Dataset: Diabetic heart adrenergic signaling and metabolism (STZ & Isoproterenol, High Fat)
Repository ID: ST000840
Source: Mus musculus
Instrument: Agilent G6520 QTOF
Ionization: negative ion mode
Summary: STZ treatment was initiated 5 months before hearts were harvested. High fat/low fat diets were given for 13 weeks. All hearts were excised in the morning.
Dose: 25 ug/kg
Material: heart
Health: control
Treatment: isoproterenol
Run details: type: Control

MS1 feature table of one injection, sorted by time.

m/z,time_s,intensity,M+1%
386.904,558,1.6e3,-
869.983,558,1.1e3,-
832.542,558,1.0e3,-
656.546,558,9.7e2,-
67.025,558,8.3e2,-
701.941,559,1.6e3,-
489.117,559,1.5e3,-
909.477,559,1.2e3,-
526.018,559,9.1e2,-
520.043,560,3.1e3,-
775.124,560,1.9e3,-
556.947,560,1.8e3,-
354.016,560,1.7e3,-
896.556,560,1.6e3,-
504.051,561,1.8e3,-
263.013,561,1.4e3,-
144.056,561,1.2e3,-
1036.574,561,1.0e3,-
891.040,561,9.5e2,-
628.136,562,3.9e3,-
576.002,562,3.2e3,-
169.009,562,2.9e3,-
854.135,562,1.4e3,-
364.104,562,1.3e3,-
724.994,562,1.3e3,-
671.169,562,1.2e3,-
1066.010,562,8.0e2,-
482.139,563,2.7e3,-
833.084,563,1.8e3,40
547.077,563,1.6e3,-
722.995,563,1.6e3,-
504.120,563,1.2e3,-
796.182,563,1.2e3,-
374.047,563,1.2e3,-
893.036,563,1.1e3,-
483.077,563,1.1e3,-
871.986,563,8.4e2,-
605.034,563,8.3e2,-
682.561,563,8.2e2,-
686.091,564,3.2e3,-
409.953,564,2.2e3,-
650.125,564,2.0e3,-
744.048,564,1.8e3,-
400.080,564,1.5e3,-
688.090,564,1.4e3,-
329.070,564,1.2e3,-
912.091,564,1.1e3,-
379.024,564,1.1e3,-
234.031,564,9.0e2,-
804.004,564,8.4e2,-
429.010,565,3.5e3,-
407.957,565,3.0e3,-
649.190,565,2.5e3,-
232.034,565,2.2e3,-
372.052,565,2.1e3,-
707.145,565,1.8e3,-
196.058,565,1.7e3,-
746.045,565,1.4e3,-
729.127,565,1.3e3,-
510.167,565,1.2e3,-
563.074,565,1.2e3,-
542.026,565,1.2e3,-
309.055,565,1.0e3,-
568.128,565,8.1e2,-
597.056,566,2.3e3,-
577.999,566,2.2e3,25
599.052,566,1.9e3,-
519.052,566,1.6e3,-
930.522,566,1.5e3,-
765.103,566,1.2e3,-
172.050,566,1.1e3,-
149.024,566,1.0e3,-
633.958,566,1.0e3,-
875.186,566,8.3e2,-
336.080,567,2.7e3,-
260.964,567,2.1e3,-
540.028,567,2.1e3,-
541.096,567,2.0e3,37
540.095,567,1.5e3,-
395.091,567,1.3e3,-
767.096,567,1.0e3,-
570.252,567,1.0e3,-
467.909,567,9.8e2,-
657.007,567,9.5e2,-
820.543,567,8.5e2,-
621.033,567,8.5e2,-
431.006,568,3.3e3,-
650.115,568,1.8e3,-
150.008,568,1.5e3,-
915.520,568,1.5e3,-
547.083,568,1.4e3,-
486.967,568,1.3e3,-
583.062,568,1.2e3,-
285.085,568,1.2e3,-
126.984,568,1.0e3,-
709.138,568,8.9e2,-
655.014,568,8.9e2,-
766.037,568,8.3e2,-
415.016,569,3.6e3,-
561.079,569,2.7e3,-
